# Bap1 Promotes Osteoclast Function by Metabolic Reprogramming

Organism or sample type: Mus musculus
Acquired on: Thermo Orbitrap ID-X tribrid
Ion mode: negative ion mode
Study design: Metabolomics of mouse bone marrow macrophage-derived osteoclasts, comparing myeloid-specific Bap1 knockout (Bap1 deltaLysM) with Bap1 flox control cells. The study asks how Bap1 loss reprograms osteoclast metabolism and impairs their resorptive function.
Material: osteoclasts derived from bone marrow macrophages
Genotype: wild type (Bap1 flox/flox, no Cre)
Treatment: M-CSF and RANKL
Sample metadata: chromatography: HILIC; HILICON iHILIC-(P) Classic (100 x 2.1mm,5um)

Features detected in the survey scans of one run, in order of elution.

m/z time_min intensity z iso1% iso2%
347.103 5.05 8.1e3 - - -
228.627 5.05 6.7e3 - - -
407.230 5.05 6.4e3 - - -
393.214 5.05 6.0e3 - - -
506.273 5.05 4.6e3 - - -
146.046 5.05 4.4e3 - - -
435.237 5.05 4.1e3 - - -
125.024 5.05 3.9e3 - - -
421.221 5.05 3.7e3 - - -
237.092 5.05 3.2e3 - - -
593.274 5.05 2.6e3 - - -
222.098 5.08 6.0e4 - - -
329.219 5.08 5.2e4 1 15 -
415.231 5.08 4.6e4 1 18 -
181.070 5.08 4.4e4 - - -
123.902 5.08 3.9e4 - - -
101.024 5.08 3.0e4 - - -
612.374 5.08 1.7e4 1 56 -
359.230 5.08 1.7e4 1 26 -
119.050 5.08 1.1e4 - - -
163.040 5.08 1.1e4 - - -
391.210 5.08 9.9e3 - - -
285.990 5.08 9.1e3 - - -
259.105 5.08 9.1e3 - - -
93.035 5.08 7.5e3 - - -
387.225 5.08 6.6e3 - - -
360.087 5.08 5.7e3 - - -
113.061 5.08 4.3e3 - - -
243.104 5.08 3.8e3 - - -
389.167 5.08 3.8e3 - - -
139.051 5.08 3.1e3 - - -
118.030 5.08 2.2e3 - - -
231.099 5.11 3.9e4 1 11 -
272.091 5.11 2.0e4 - - -
259.094 5.11 1.7e4 - - -
187.109 5.11 1.3e4 - - -
292.060 5.11 1.2e4 - - -
293.065 5.11 1.0e4 - - -
278.100 5.11 9.3e3 - - -
472.252 5.11 8.9e3 - - -
